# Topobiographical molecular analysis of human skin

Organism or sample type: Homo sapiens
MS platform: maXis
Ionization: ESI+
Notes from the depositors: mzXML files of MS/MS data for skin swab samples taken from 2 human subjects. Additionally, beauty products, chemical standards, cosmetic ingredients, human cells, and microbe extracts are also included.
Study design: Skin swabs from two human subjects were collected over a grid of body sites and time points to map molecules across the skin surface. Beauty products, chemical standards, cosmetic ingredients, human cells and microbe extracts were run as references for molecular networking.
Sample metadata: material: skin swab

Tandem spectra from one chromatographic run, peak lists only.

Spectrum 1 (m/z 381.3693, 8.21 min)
<pre>
(91.0519 44%)
(105.0688 46%)
(119.0849 46%)
(133.1005 55%)
(145.1012 91%)
(147.1162 48%)
(157.1008 54%)
(159.1174 100%)
(173.1323 69%)
(187.1444 45%)
(233.2298 56%)
(241.1956 62%)
(261.2611 39%)
(287.2627 50%)
</pre>

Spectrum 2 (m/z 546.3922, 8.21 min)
<pre>
(127.0757 5%)
(129.0580 6%)
(133.0845 5%)
(155.1066 5%)
(183.1006 5%)
(240.1520 6%)
(378.7240 5%)
(449.3827 100%)
(450.3892 22%)
(451.3822 9%)
(466.4133 22%)
(467.4155 15%)
(468.4153 7%)
(543.3660 7%)
</pre>

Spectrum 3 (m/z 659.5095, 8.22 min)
<pre>
(95.9605 41%)
(109.1000 41%)
(117.0904 58%)
(133.0851 54%)
(199.1247 42%)
(237.1818 46%)
(313.2714 61%)
(337.0991 44%)
(337.2707 42%)
(467.3724 100%)
(468.3703 53%)
(656.6215 49%)
(656.9761 73%)
(657.4507 85%)
</pre>

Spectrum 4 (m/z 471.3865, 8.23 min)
<pre>
(139.0749 31%)
(141.1223 32%)
(153.1271 36%)
(164.1004 34%)
(164.1183 34%)
(211.1311 51%)
(259.1703 34%)
(314.2787 30%)
(389.0390 32%)
(391.3758 32%)
(451.3734 34%)
(454.9455 39%)
(469.3649 100%)
(469.4315 61%)
</pre>

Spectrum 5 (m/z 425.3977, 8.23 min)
<pre>
(131.0866 43%)
(135.1151 30%)
(179.1401 43%)
(189.1648 47%)
(203.1757 33%)
(205.1961 62%)
(215.1792 32%)
(217.1940 76%)
(245.2205 75%)
(257.2235 32%)
(285.2589 30%)
(395.2342 34%)
(407.3700 100%)
(423.3327 35%)
</pre>

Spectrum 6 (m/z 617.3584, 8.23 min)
<pre>
(142.9397 24%)
(147.1177 16%)
(195.0587 37%)
(231.1608 17%)
(239.0820 22%)
(281.2375 20%)
(428.3517 18%)
(453.3592 17%)
(497.3813 100%)
(513.3773 31%)
(514.3860 19%)
(537.3658 22%)
(538.4660 19%)
(615.4516 52%)
</pre>

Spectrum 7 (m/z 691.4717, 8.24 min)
<pre>
(133.0905 24%)
(153.0909 51%)
(169.0838 27%)
(209.0772 44%)
(227.1291 35%)
(309.2745 25%)
(397.2224 22%)
(415.2336 37%)
(471.3645 100%)
(483.3667 35%)
(607.4883 27%)
(688.4598 42%)
(689.4563 23%)
(689.4984 56%)
</pre>

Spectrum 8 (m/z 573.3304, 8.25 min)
<pre>
(99.0427 18%)
(111.1174 18%)
(142.9387 36%)
(184.9029 18%)
(221.0742 18%)
(286.2931 22%)
(365.1369 28%)
(405.3013 18%)
(425.3345 18%)
(493.4147 40%)
(494.4180 26%)
(528.9839 21%)
(535.2488 32%)
(571.4117 100%)
</pre>

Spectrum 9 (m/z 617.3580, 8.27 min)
<pre>
(133.0852 60%)
(221.1394 81%)
(232.1213 56%)
(265.1043 42%)
(309.2736 46%)
(337.0990 48%)
(341.3492 54%)
(472.2868 51%)
(497.3764 100%)
(514.3752 43%)
(537.3821 53%)
(607.4432 49%)
(609.4213 72%)
(615.4544 57%)
</pre>

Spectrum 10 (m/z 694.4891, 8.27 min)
<pre>
(145.0965 34%)
(171.1351 100%)
(172.1456 39%)
(175.1402 40%)
(199.1707 52%)
(227.2005 48%)
(228.2048 69%)
(337.1501 37%)
(473.1341 48%)
(508.3755 36%)
(509.3889 36%)
(651.3770 39%)
(686.9959 39%)
(692.4500 52%)
</pre>

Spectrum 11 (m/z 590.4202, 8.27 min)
<pre>
(221.1398 14%)
(283.1768 13%)
(283.2685 13%)
(458.7845 14%)
(493.4094 100%)
(494.4124 32%)
(510.4351 87%)
(511.4383 32%)
(515.3882 11%)
(562.9061 9%)
(584.9311 13%)
(585.4396 13%)
(587.4952 10%)
(588.3914 16%)
</pre>

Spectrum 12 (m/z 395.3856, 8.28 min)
<pre>
(105.0694 100%)
(129.0701 90%)
(133.1028 64%)
(145.1023 78%)
(157.1037 70%)
(158.1039 94%)
(159.1178 96%)
(170.2154 54%)
(171.1141 54%)
(187.1501 58%)
(195.1223 78%)
(241.1943 68%)
(290.3000 78%)
(377.3206 68%)
</pre>

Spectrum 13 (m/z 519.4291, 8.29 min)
<pre>
(117.0947 12%)
(173.1541 31%)
(214.1571 12%)
(231.1948 23%)
(269.7152 16%)
(298.7452 16%)
(405.3234 17%)
(477.3208 13%)
(510.8914 100%)
(511.3919 33%)
(511.8951 28%)
(513.3692 47%)
(513.8796 20%)
(516.3936 20%)
</pre>

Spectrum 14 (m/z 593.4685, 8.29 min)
<pre>
(133.0870 7%)
(134.0932 11%)
(177.1112 9%)
(192.1806 6%)
(211.2384 6%)
(493.4038 9%)
(510.4344 32%)
(511.4402 31%)
(512.4357 8%)
(515.3908 100%)
(516.3953 22%)
(584.9263 13%)
(585.4381 7%)
(591.4308 13%)
</pre>

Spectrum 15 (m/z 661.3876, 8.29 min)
<pre>
(142.9409 27%)
(199.0937 18%)
(239.0866 37%)
(240.0948 16%)
(265.1098 21%)
(309.2787 17%)
(313.2729 12%)
(360.2471 12%)
(391.0846 12%)
(497.3650 23%)
(541.4046 100%)
(542.4081 34%)
(545.3416 12%)
(659.4399 15%)
</pre>

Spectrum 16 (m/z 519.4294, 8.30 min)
<pre>
(115.1112 9%)
(173.1557 34%)
(175.1307 14%)
(231.1918 19%)
(251.1885 8%)
(269.7199 12%)
(272.7014 9%)
(298.7382 11%)
(510.8934 100%)
(511.3936 55%)
(511.8937 18%)
(513.3699 22%)
(513.8677 21%)
(514.3815 10%)
</pre>

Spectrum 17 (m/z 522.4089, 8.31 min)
<pre>
(115.1119 47%)
(173.1532 31%)
(214.1511 34%)
(231.1937 33%)
(298.7448 27%)
(510.8904 79%)
(511.3917 73%)
(511.8883 23%)
(513.3701 100%)
(513.8685 50%)
(514.3746 25%)
(519.4050 69%)
(519.9063 69%)
(520.4114 31%)
</pre>

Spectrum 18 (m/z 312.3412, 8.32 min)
<pre>
(101.0592 20%)
(105.0357 22%)
(116.9728 25%)
(128.9585 20%)
(141.9788 21%)
(149.0599 100%)
(151.9214 22%)
(191.1073 22%)
(191.1787 19%)
(249.0384 22%)
(252.1543 20%)
(278.6942 24%)
(290.1985 22%)
(310.1403 28%)
</pre>

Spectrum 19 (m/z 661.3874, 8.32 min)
<pre>
(105.0717 12%)
(142.9379 28%)
(193.0480 9%)
(239.0868 23%)
(243.1206 11%)
(361.2645 9%)
(387.2336 17%)
(541.4078 100%)
(542.4138 24%)
(543.4077 10%)
(557.4016 10%)
(581.3978 16%)
(582.5132 10%)
(625.4667 17%)
</pre>

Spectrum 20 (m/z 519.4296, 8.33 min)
<pre>
(115.1120 17%)
(117.0897 13%)
(173.1526 37%)
(175.1296 12%)
(214.1533 12%)
(231.1947 18%)
(269.7202 14%)
(298.7372 13%)
(510.8925 100%)
(511.3936 57%)
(511.8904 23%)
(512.3907 12%)
(513.3679 28%)
(513.8711 18%)
</pre>

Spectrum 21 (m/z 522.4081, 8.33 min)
<pre>
(115.1122 39%)
(173.1537 46%)
(233.1719 30%)
(243.1737 44%)
(298.7414 35%)
(510.8937 48%)
(511.3933 100%)
(511.8976 29%)
(512.4023 28%)
(513.3703 96%)
(513.8720 68%)
(519.4025 54%)
(519.9095 65%)
(520.4115 31%)
</pre>

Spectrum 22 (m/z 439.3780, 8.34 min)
<pre>
(107.0843 39%)
(111.0797 44%)
(117.0745 35%)
(119.0836 34%)
(121.1013 54%)
(135.0798 59%)
(135.1188 42%)
(149.0939 100%)
(161.0937 54%)
(163.0757 41%)
(187.1466 44%)
(241.2170 62%)
(301.2139 38%)
(421.3427 54%)
</pre>

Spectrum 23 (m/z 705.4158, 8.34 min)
<pre>
(105.0350 5%)
(142.9390 7%)
(151.0320 5%)
(239.0854 6%)
(265.1076 5%)
(365.1368 100%)
(366.1371 16%)
(585.4320 33%)
(586.4362 16%)
(587.4506 6%)
(601.4318 5%)
(603.4431 5%)
(604.4496 8%)
(605.4512 5%)
</pre>

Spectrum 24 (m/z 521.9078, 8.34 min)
<pre>
(115.1109 17%)
(173.1525 39%)
(231.1942 28%)
(243.1748 15%)
(269.7163 31%)
(272.1992 18%)
(510.8925 100%)
(511.3932 55%)
(511.8925 31%)
(513.3727 40%)
(513.8663 30%)
(519.4042 50%)
(519.9048 23%)
(520.4067 24%)
</pre>

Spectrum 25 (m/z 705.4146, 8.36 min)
<pre>
(195.0627 7%)
(237.0718 6%)
(239.0833 11%)
(265.1018 6%)
(309.1257 6%)
(337.2707 6%)
(365.1366 100%)
(366.1396 21%)
(371.1629 9%)
(585.4343 58%)
(586.4372 13%)
(587.4432 8%)
(625.4343 5%)
(703.5054 11%)
</pre>

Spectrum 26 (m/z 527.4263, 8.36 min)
<pre>
(97.0661 26%)
(133.0856 28%)
(177.1098 26%)
(339.2946 26%)
(484.8619 32%)
(493.4007 32%)
(494.3933 24%)
(518.8878 100%)
(519.3896 23%)
(521.3737 31%)
(521.8682 26%)
(524.3547 48%)
(524.8628 48%)
(525.3608 36%)
</pre>

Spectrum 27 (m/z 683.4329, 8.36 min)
<pre>
(239.1332 8%)
(337.1055 7%)
(338.1027 8%)
(365.1363 14%)
(366.1381 16%)
(367.1461 7%)
(509.3733 7%)
(598.4935 8%)
(603.4436 100%)
(604.4467 38%)
(606.4494 7%)
(651.4883 7%)
(680.5079 9%)
(681.4413 7%)
</pre>

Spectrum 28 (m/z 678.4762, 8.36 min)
<pre>
(151.1114 7%)
(283.2659 9%)
(337.1055 54%)
(338.1054 17%)
(365.1359 100%)
(366.1365 29%)
(371.2396 7%)
(581.4630 7%)
(582.4591 7%)
(598.4874 79%)
(599.4918 11%)
(600.4944 11%)
(603.4452 40%)
(664.4630 8%)
</pre>

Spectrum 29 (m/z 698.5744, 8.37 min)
<pre>
(109.0689 7%)
(113.1322 9%)
(115.0776 7%)
(163.0748 14%)
(229.1369 9%)
(251.0695 7%)
(269.7197 7%)
(351.0276 9%)
(473.2986 7%)
(603.4440 100%)
(604.4426 15%)
(605.4393 22%)
(684.4761 7%)
(695.4841 14%)
</pre>

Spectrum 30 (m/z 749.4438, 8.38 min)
<pre>
(173.1540 26%)
(185.1381 11%)
(231.1975 11%)
(233.1730 12%)
(239.0868 13%)
(265.1040 12%)
(298.7421 12%)
(629.4568 100%)
(630.4631 43%)
(647.4760 17%)
(648.4743 21%)
(649.4811 13%)
(650.4835 13%)
(746.0272 11%)
</pre>

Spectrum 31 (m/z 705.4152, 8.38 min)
<pre>
(142.9367 12%)
(195.0619 6%)
(239.0888 10%)
(281.0959 10%)
(287.1504 9%)
(365.1366 100%)
(366.1395 17%)
(405.2912 7%)
(585.4332 51%)
(586.4401 16%)
(587.4338 9%)
(601.4300 7%)
(605.4405 8%)
(625.4316 11%)
</pre>

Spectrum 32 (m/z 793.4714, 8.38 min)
<pre>
(239.0895 13%)
(337.1022 15%)
(351.2065 11%)
(365.1368 11%)
(388.2512 9%)
(673.4865 100%)
(674.4886 13%)
(691.4963 9%)
(692.4995 10%)
(693.4936 20%)
(694.5241 9%)
(706.3727 12%)
(790.6655 14%)
(791.5635 16%)
</pre>

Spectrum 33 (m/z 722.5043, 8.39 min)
<pre>
(105.0330 10%)
(163.1493 10%)
(283.2680 17%)
(284.2715 10%)
(291.2306 10%)
(299.7217 11%)
(433.2230 10%)
(625.4850 15%)
(642.5187 100%)
(643.5126 22%)
(647.4802 17%)
(719.5129 11%)
(720.4715 15%)
(720.6218 13%)
</pre>

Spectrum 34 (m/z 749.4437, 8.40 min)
<pre>
(173.1570 22%)
(176.1415 11%)
(195.0613 18%)
(231.1935 14%)
(298.7355 12%)
(337.1071 16%)
(629.4596 100%)
(630.4614 24%)
(631.4609 13%)
(648.4760 17%)
(743.0488 19%)
(746.6464 11%)
(747.4921 13%)
(747.5138 14%)
</pre>

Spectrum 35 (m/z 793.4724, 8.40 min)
<pre>
(269.2497 11%)
(309.2901 11%)
(365.1336 14%)
(451.3354 18%)
(673.4864 100%)
(674.4874 36%)
(675.4894 17%)
(691.4910 16%)
(692.5047 20%)
(693.5112 20%)
(694.4946 12%)
(790.6827 11%)
(791.5720 11%)
(791.7045 13%)
</pre>

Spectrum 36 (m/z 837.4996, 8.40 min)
<pre>
(197.1210 18%)
(239.0810 24%)
(245.1351 17%)
(291.2733 16%)
(432.3296 22%)
(673.4716 18%)
(717.5174 100%)
(718.5076 35%)
(719.5215 18%)
(735.5153 32%)
(736.5182 37%)
(737.5330 63%)
(738.5341 22%)
(834.5500 21%)
</pre>

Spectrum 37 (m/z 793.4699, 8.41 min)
<pre>
(151.0405 11%)
(174.1444 11%)
(264.2393 12%)
(283.1562 11%)
(309.2737 12%)
(365.1357 12%)
(585.4346 11%)
(673.4820 100%)
(674.4918 39%)
(674.5408 15%)
(692.4944 12%)
(693.5012 17%)
(790.6682 18%)
(791.6618 13%)
</pre>

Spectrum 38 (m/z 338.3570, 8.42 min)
<pre>
(125.1266 28%)
(140.1626 29%)
(142.1264 37%)
(149.1309 28%)
(153.1298 55%)
(226.2145 28%)
(240.2280 31%)
(268.2653 45%)
(282.2804 48%)
(300.6827 28%)
(303.3013 100%)
(304.3067 30%)
(321.3141 81%)
(322.3151 46%)
</pre>

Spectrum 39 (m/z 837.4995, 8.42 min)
<pre>
(107.0867 16%)
(125.0910 17%)
(195.0412 16%)
(261.2196 16%)
(262.1132 15%)
(365.1342 16%)
(498.3723 18%)
(630.4689 19%)
(717.5114 100%)
(718.5109 22%)
(735.5654 21%)
(736.5294 30%)
(737.5317 18%)
(835.5710 26%)
</pre>

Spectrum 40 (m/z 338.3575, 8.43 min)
<pre>
(95.0854 22%)
(97.0990 26%)
(109.0988 22%)
(137.1324 17%)
(165.1617 27%)
(167.1468 23%)
(177.1616 38%)
(212.1998 31%)
(219.2113 22%)
(268.2636 26%)
(303.3021 70%)
(304.3058 35%)
(321.3134 100%)
(322.3177 33%)
</pre>

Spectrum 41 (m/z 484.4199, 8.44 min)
<pre>
(99.0442 12%)
(105.0706 7%)
(112.0878 6%)
(113.0589 5%)
(119.0862 5%)
(129.0542 6%)
(133.0993 7%)
(147.1156 6%)
(165.1259 9%)
(175.1134 6%)
(193.1219 25%)
(211.1331 100%)
(212.1410 10%)
(482.3994 5%)
</pre>

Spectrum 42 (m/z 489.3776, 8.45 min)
<pre>
(129.9834 23%)
(151.0967 22%)
(154.9977 20%)
(175.1113 17%)
(193.1217 18%)
(213.1409 56%)
(219.1715 22%)
(233.1147 100%)
(233.1784 20%)
(234.1194 45%)
(235.1357 43%)
(357.1295 23%)
(445.3489 23%)
(487.3849 39%)
</pre>

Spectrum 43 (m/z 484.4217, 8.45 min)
<pre>
(99.0448 8%)
(101.0598 6%)
(112.0857 7%)
(119.0953 5%)
(121.1007 7%)
(129.0550 6%)
(133.1004 9%)
(142.1160 5%)
(147.1165 8%)
(151.1081 5%)
(175.1139 11%)
(193.1233 33%)
(211.1325 100%)
(212.1370 19%)
</pre>

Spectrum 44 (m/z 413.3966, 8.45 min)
<pre>
(105.0684 13%)
(119.0862 16%)
(131.0842 12%)
(145.1008 12%)
(159.1164 12%)
(177.1298 11%)
(191.1425 12%)
(199.1503 11%)
(231.1746 12%)
(255.2093 16%)
(353.3183 17%)
(395.3665 100%)
(396.3692 32%)
(411.3631 22%)
</pre>

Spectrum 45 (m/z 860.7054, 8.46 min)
<pre>
(115.1159 61%)
(123.1154 59%)
(125.0977 52%)
(214.1613 52%)
(261.2100 50%)
(265.1547 48%)
(342.3504 52%)
(413.2737 63%)
(427.1569 50%)
(645.3224 50%)
(670.4780 50%)
(763.5300 61%)
(844.6483 100%)
(858.6045 50%)
</pre>

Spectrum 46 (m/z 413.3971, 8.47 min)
<pre>
(105.0696 15%)
(119.0853 11%)
(131.0853 14%)
(133.1018 16%)
(158.1067 12%)
(159.1169 15%)
(215.1780 12%)
(247.2433 13%)
(255.2078 15%)
(301.1432 19%)
(395.3661 100%)
(396.3687 31%)
(397.3690 13%)
(411.3609 60%)
</pre>

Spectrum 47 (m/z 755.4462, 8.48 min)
<pre>
(117.0891 3%)
(173.1535 4%)
(174.1602 3%)
(214.1513 3%)
(243.1743 4%)
(272.1984 3%)
(339.1830 2%)
(349.2493 3%)
(365.1356 100%)
(366.1372 21%)
(413.2646 3%)
(751.5688 5%)
(752.5813 4%)
(753.5408 4%)
</pre>

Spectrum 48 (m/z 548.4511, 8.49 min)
<pre>
(115.1107 11%)
(117.0914 11%)
(173.1520 22%)
(231.1956 14%)
(243.1791 12%)
(269.7186 14%)
(298.7372 11%)
(299.2362 13%)
(539.9122 92%)
(540.4130 100%)
(540.9201 29%)
(541.4136 12%)
(542.3926 26%)
(542.8909 27%)
</pre>

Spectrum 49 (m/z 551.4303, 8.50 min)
<pre>
(115.1115 24%)
(173.1528 47%)
(214.1553 23%)
(231.1927 19%)
(243.1781 18%)
(539.9104 83%)
(540.4151 100%)
(540.9133 44%)
(542.3914 67%)
(542.8939 30%)
(543.3820 17%)
(548.4265 66%)
(548.9297 76%)
(549.4296 44%)
</pre>

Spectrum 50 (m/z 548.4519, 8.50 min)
<pre>
(115.1109 9%)
(117.0920 11%)
(173.1533 38%)
(231.1943 18%)
(243.1788 9%)
(269.7201 13%)
(270.2175 10%)
(295.2288 10%)
(298.7409 11%)
(539.9114 100%)
(540.4133 67%)
(540.9177 30%)
(542.3907 33%)
(542.8912 16%)
</pre>

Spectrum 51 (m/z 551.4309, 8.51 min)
<pre>
(117.0916 22%)
(173.1523 53%)
(231.1947 17%)
(295.2251 22%)
(301.2159 20%)
(539.9108 47%)
(540.4131 80%)
(540.9152 46%)
(542.3901 44%)
(542.8923 38%)
(548.4271 51%)
(548.9272 100%)
(549.4272 43%)
(549.9293 24%)
</pre>

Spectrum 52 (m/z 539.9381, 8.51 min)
<pre>
(115.0747 29%)
(115.1123 47%)
(117.0895 67%)
(173.1530 100%)
(185.1326 41%)
(214.1540 32%)
(231.1947 76%)
(233.1738 88%)
(241.1944 31%)
(243.1712 41%)
(269.7177 76%)
(289.2370 46%)
(291.2133 30%)
(298.7373 58%)
</pre>

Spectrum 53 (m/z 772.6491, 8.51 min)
<pre>
(93.0651 37%)
(111.1195 48%)
(175.1312 39%)
(184.0723 100%)
(227.2015 61%)
(365.1323 98%)
(366.1391 61%)
(431.2975 81%)
(503.3052 53%)
(705.5621 40%)
(755.5950 48%)
(756.5809 65%)
(766.7434 42%)
(770.5988 61%)
</pre>

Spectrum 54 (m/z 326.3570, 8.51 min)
<pre>
(100.9533 84%)
(126.9659 96%)
(133.0707 80%)
(195.1439 80%)
(207.1321 84%)
(243.8845 68%)
(297.2346 100%)
</pre>

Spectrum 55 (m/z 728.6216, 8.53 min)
<pre>
(133.0859 30%)
(221.1362 24%)
(297.2998 25%)
(309.1886 23%)
(338.0946 22%)
(453.2490 18%)
(459.2794 18%)
(521.3826 23%)
(711.5613 100%)
(712.5637 52%)
(713.5697 19%)
(725.4955 23%)
(726.5031 20%)
(726.5870 18%)
</pre>

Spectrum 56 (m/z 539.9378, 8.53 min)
<pre>
(115.1114 31%)
(117.0906 22%)
(159.1378 15%)
(173.1530 100%)
(174.1575 18%)
(214.1562 16%)
(231.1921 21%)
(243.1728 28%)
(269.7162 24%)
(298.7398 30%)
(301.2195 20%)
(369.2609 18%)
(536.5799 15%)
(537.3715 22%)
</pre>

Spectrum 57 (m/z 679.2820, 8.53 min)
<pre>
(101.0552 5%)
(141.0868 5%)
(158.0397 5%)
(199.0966 5%)
(283.2633 12%)
(337.1036 69%)
(338.1071 8%)
(339.1118 5%)
(365.1360 100%)
(366.1384 28%)
(397.2107 5%)
(494.3501 5%)
(676.6048 6%)
(677.4465 10%)
</pre>

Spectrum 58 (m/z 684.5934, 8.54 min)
<pre>
(133.0855 38%)
(177.1104 24%)
(221.1382 19%)
(233.1754 18%)
(265.1682 15%)
(313.2397 13%)
(337.1027 13%)
(341.3392 24%)
(385.3654 16%)
(415.2537 19%)
(667.5353 100%)
(668.5424 51%)
(669.5408 15%)
(681.5668 22%)
</pre>

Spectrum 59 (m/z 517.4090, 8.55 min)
<pre>
(105.0350 24%)
(105.0676 21%)
(123.0426 20%)
(129.0534 21%)
(177.0919 61%)
(233.1152 36%)
(261.1453 100%)
(277.9147 29%)
(352.8552 22%)
(476.2443 21%)
(481.3848 23%)
(509.3687 22%)
(514.4189 22%)
(515.3802 33%)
</pre>

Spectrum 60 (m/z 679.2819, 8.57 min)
<pre>
(125.0954 4%)
(138.0941 4%)
(163.1568 5%)
(200.1668 4%)
(283.2621 21%)
(337.1054 51%)
(338.1091 11%)
(365.1361 100%)
(366.1396 29%)
(367.1412 12%)
(419.2342 7%)
(613.4565 4%)
(661.4728 4%)
(677.6151 7%)
</pre>

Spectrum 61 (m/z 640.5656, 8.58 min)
<pre>
(117.0896 11%)
(133.0875 14%)
(177.1111 27%)
(221.1380 27%)
(255.1592 9%)
(266.1765 9%)
(297.3129 13%)
(309.1931 11%)
(309.2787 10%)
(341.3443 13%)
(385.3556 11%)
(623.5070 100%)
(624.5111 51%)
(625.5209 13%)
</pre>

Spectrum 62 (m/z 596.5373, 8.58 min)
<pre>
(133.0901 19%)
(177.1085 20%)
(199.1413 15%)
(226.9450 12%)
(275.1637 12%)
(327.2019 38%)
(327.2850 17%)
(385.3730 15%)
(453.3774 15%)
(492.4905 13%)
(579.4849 100%)
(580.4896 64%)
(581.4800 13%)
(594.4288 13%)
</pre>

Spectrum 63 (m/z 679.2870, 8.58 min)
<pre>
(107.9153 5%)
(163.1110 5%)
(169.1058 6%)
(171.0126 5%)
(283.2611 14%)
(337.1023 60%)
(338.1049 24%)
(365.1357 100%)
(366.1433 34%)
(366.1922 5%)
(367.1387 8%)
(676.6108 6%)
(677.4504 13%)
(677.6242 9%)
</pre>

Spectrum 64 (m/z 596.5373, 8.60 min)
<pre>
(117.0932 4%)
(133.0842 18%)
(177.1126 9%)
(221.1409 6%)
(283.1683 4%)
(327.2010 19%)
(328.2054 9%)
(341.3415 6%)
(385.3701 15%)
(386.3710 5%)
(579.4826 100%)
(580.4863 52%)
(581.4963 15%)
(594.4595 6%)
</pre>

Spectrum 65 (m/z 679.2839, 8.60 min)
<pre>
(255.1179 3%)
(283.2632 6%)
(284.2659 10%)
(337.1033 44%)
(338.1061 12%)
(338.1436 3%)
(339.1048 5%)
(365.1353 100%)
(366.1371 22%)
(367.1407 11%)
(598.4658 3%)
(676.6069 15%)
(677.4611 10%)
(677.6189 5%)
</pre>

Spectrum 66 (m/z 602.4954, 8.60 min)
<pre>
(184.8946 60%)
(186.1213 60%)
(249.2140 55%)
(254.2961 55%)
(261.1071 100%)
(327.1880 98%)
(327.2932 68%)
(365.1381 93%)
(411.3630 85%)
(523.3647 60%)
(534.2001 73%)
(583.4358 90%)
(583.4923 65%)
(599.5106 78%)
</pre>

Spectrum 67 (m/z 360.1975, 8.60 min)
<pre>
(105.0331 52%)
(133.0867 2%)
(163.0759 100%)
(164.0789 15%)
(221.1124 2%)
(222.9760 2%)
(294.9594 2%)
(301.2068 3%)
(343.1469 2%)
</pre>

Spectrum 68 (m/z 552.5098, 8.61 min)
<pre>
(133.0845 21%)
(141.1245 9%)
(159.1187 8%)
(177.1108 10%)
(185.1272 8%)
(239.1515 10%)
(283.1775 33%)
(341.3443 22%)
(535.4555 100%)
(536.4571 46%)
(537.4633 17%)
(547.0235 9%)
(549.4396 9%)
(550.6243 12%)
</pre>

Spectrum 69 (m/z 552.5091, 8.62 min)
<pre>
(133.0859 11%)
(177.1129 8%)
(214.1495 3%)
(253.2814 4%)
(283.1763 16%)
(297.3167 6%)
(341.3423 4%)
(385.3674 6%)
(386.3730 4%)
(447.4021 5%)
(535.4554 100%)
(536.4583 39%)
(537.4597 7%)
(538.4706 4%)
</pre>

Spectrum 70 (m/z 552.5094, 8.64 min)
<pre>
(133.0873 8%)
(158.1496 6%)
(163.1163 6%)
(177.1109 15%)
(214.1550 6%)
(219.1390 6%)
(283.1742 16%)
(299.9520 6%)
(341.3391 10%)
(385.3746 8%)
(535.4565 100%)
(536.4589 50%)
(537.4683 11%)
(550.6272 8%)
</pre>

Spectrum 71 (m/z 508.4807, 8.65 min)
<pre>
(127.1474 2%)
(133.0869 6%)
(149.0968 4%)
(177.1154 5%)
(191.1154 3%)
(239.1482 18%)
(337.0989 4%)
(341.3467 4%)
(463.3716 3%)
(491.4305 100%)
(492.4335 26%)
(493.4326 6%)
(494.4401 3%)
(505.4008 3%)
</pre>

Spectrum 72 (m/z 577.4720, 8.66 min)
<pre>
(115.1124 62%)
(117.0899 36%)
(173.1573 32%)
(227.1967 29%)
(233.1749 51%)
(272.1963 31%)
(289.2353 29%)
(337.1026 37%)
(568.9358 100%)
(569.4326 55%)
(569.9325 72%)
(570.4434 32%)
(571.4117 52%)
(571.9097 40%)
</pre>

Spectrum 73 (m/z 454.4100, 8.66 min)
<pre>
(95.0841 5%)
(96.0871 6%)
(109.1020 5%)
(119.0851 5%)
(135.0797 9%)
(171.0725 6%)
(185.8935 6%)
(264.2617 10%)
(397.4008 9%)
(406.3694 8%)
(436.3783 100%)
(437.3795 20%)
(438.3832 12%)
(452.4774 10%)
</pre>

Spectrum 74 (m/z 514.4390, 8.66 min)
<pre>
(96.0813 80%)
(101.0532 80%)
(104.0247 80%)
(108.0827 80%)
(176.8863 80%)
(177.0912 84%)
(183.1173 100%)
(259.1510 80%)
(356.1981 80%)
(408.3109 92%)
(419.3645 96%)
(471.4488 100%)
(489.8248 84%)
(495.5088 96%)
</pre>

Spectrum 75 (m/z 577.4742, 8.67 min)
<pre>
(115.1129 18%)
(173.1544 23%)
(175.1323 11%)
(231.1959 14%)
(269.7202 8%)
(298.7379 7%)
(356.7772 9%)
(568.9344 100%)
(569.4342 67%)
(569.9376 30%)
(570.4353 11%)
(571.4120 28%)
(571.9142 27%)
(572.4095 15%)
</pre>

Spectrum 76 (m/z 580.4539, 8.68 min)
<pre>
(117.0912 22%)
(173.1530 27%)
(231.1935 24%)
(233.1753 19%)
(243.1729 22%)
(568.9359 55%)
(569.4363 57%)
(569.9420 43%)
(571.4143 32%)
(571.9111 21%)
(577.4442 75%)
(577.9475 100%)
(578.4479 72%)
(578.9517 22%)
</pre>

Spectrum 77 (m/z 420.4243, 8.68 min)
<pre>
(125.1287 6%)
(133.0850 16%)
(134.0875 6%)
(149.0246 6%)
(151.0970 77%)
(152.0985 9%)
(171.1347 9%)
(207.0948 7%)
(253.2912 9%)
(291.3035 6%)
(341.3423 9%)
(385.3455 6%)
(403.3784 100%)
(404.3810 19%)
</pre>

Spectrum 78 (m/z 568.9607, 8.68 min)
<pre>
(115.1108 24%)
(173.1545 100%)
(175.1308 40%)
(231.1975 37%)
(233.1767 29%)
(241.1991 29%)
(269.7217 36%)
(272.1898 42%)
(330.2348 44%)
(347.2831 20%)
(405.3091 21%)
(405.3335 23%)
(463.3634 32%)
(567.4341 37%)
</pre>

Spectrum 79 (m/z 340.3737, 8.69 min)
<pre>
(105.0344 47%)
(163.0764 100%)
(163.1390 12%)
(171.0309 12%)
(255.0481 11%)
(259.1029 15%)
(263.2704 13%)
(300.0898 11%)
(309.1605 15%)
(323.0054 10%)
(337.1028 11%)
(338.1087 97%)
</pre>

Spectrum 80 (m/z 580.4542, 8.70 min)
<pre>
(115.1111 29%)
(173.1543 27%)
(231.1938 16%)
(243.1704 10%)
(568.9334 34%)
(569.4344 48%)
(569.9374 22%)
(570.4399 9%)
(571.4126 39%)
(571.9108 17%)
(577.4468 88%)
(577.9495 100%)
(578.4521 43%)
(578.9476 15%)
</pre>

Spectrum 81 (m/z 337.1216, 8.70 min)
<pre>
(137.1029 83%)
(165.8214 92%)
(166.1237 100%)
(259.1713 54%)
(301.1274 83%)
(335.1669 83%)
(335.2564 62%)
</pre>

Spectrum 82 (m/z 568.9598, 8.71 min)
<pre>
(115.1113 48%)
(117.0903 43%)
(173.1527 100%)
(214.1564 20%)
(231.1948 39%)
(233.1757 64%)
(241.2004 37%)
(243.1744 28%)
(269.7199 72%)
(289.2385 22%)
(298.7398 31%)
(327.7600 23%)
(328.2607 27%)
(347.2800 20%)
</pre>

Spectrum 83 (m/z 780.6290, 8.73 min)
<pre>
(115.0732 20%)
(115.1118 23%)
(117.0900 46%)
(159.1413 21%)
(173.1515 20%)
(174.1548 19%)
(233.1758 21%)
(255.2318 25%)
(283.2642 23%)
(284.2679 19%)
(365.1360 100%)
(366.1410 19%)
(563.3916 22%)
(778.6637 29%)
</pre>

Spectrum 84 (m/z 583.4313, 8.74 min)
<pre>
(115.1102 12%)
(173.1543 15%)
(214.1564 8%)
(231.1948 7%)
(233.1726 10%)
(243.1727 11%)
(571.4085 13%)
(571.9116 20%)
(572.4131 13%)
(572.9152 11%)
(579.9243 78%)
(580.4269 100%)
(580.9299 74%)
(581.4297 24%)
</pre>

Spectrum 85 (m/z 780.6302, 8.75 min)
<pre>
(115.1106 10%)
(117.0909 12%)
(173.1522 15%)
(231.1940 9%)
(233.1478 10%)
(255.2369 9%)
(337.1066 10%)
(365.1357 100%)
(366.1354 12%)
(465.3739 13%)
(772.0704 12%)
(776.5496 9%)
(777.5743 10%)
(778.6707 12%)
</pre>

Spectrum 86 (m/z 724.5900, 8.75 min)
<pre>
(134.1070 22%)
(199.1671 91%)
(217.0865 25%)
(227.1991 100%)
(270.7228 26%)
(311.2650 33%)
(335.2068 37%)
(381.1063 32%)
(503.3437 24%)
(574.4219 36%)
(720.6385 26%)
(721.3131 71%)
(721.6144 26%)
(722.6315 24%)
</pre>

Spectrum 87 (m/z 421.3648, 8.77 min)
<pre>
(109.0999 14%)
(119.0864 21%)
(149.0231 20%)
(150.0271 16%)
(157.1012 14%)
(159.1165 24%)
(171.1383 25%)
(173.1303 21%)
(175.1515 23%)
(187.1127 14%)
(203.1783 16%)
(217.1592 100%)
(231.1740 13%)
(325.2558 18%)
</pre>

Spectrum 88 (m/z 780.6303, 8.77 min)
<pre>
(115.1121 14%)
(117.0900 5%)
(173.1523 18%)
(233.1733 10%)
(255.2332 6%)
(283.2614 7%)
(313.2677 6%)
(337.1036 7%)
(365.1359 100%)
(366.1383 18%)
(772.0830 7%)
(773.6017 5%)
(778.5604 6%)
(778.6636 6%)
</pre>

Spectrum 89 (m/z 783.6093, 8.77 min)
<pre>
(115.1137 11%)
(117.0905 11%)
(173.1537 10%)
(233.1733 6%)
(298.7310 6%)
(365.1360 100%)
(366.1407 17%)
(367.1415 12%)
(427.3046 6%)
(775.0486 7%)
(780.5931 95%)
(781.0912 95%)
(781.5949 67%)
(782.0925 8%)
</pre>

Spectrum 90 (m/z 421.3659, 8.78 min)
<pre>
(121.0997 16%)
(127.1471 13%)
(133.0997 21%)
(149.0226 25%)
(167.0364 14%)
(171.1369 19%)
(175.1523 24%)
(191.1768 24%)
(215.1751 26%)
(217.1581 100%)
(218.1630 13%)
(257.1875 12%)
(293.2216 12%)
(337.1027 24%)
</pre>

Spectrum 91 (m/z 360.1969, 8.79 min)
<pre>
(105.0335 35%)
(106.0357 5%)
(163.0763 100%)
(164.0788 14%)
</pre>
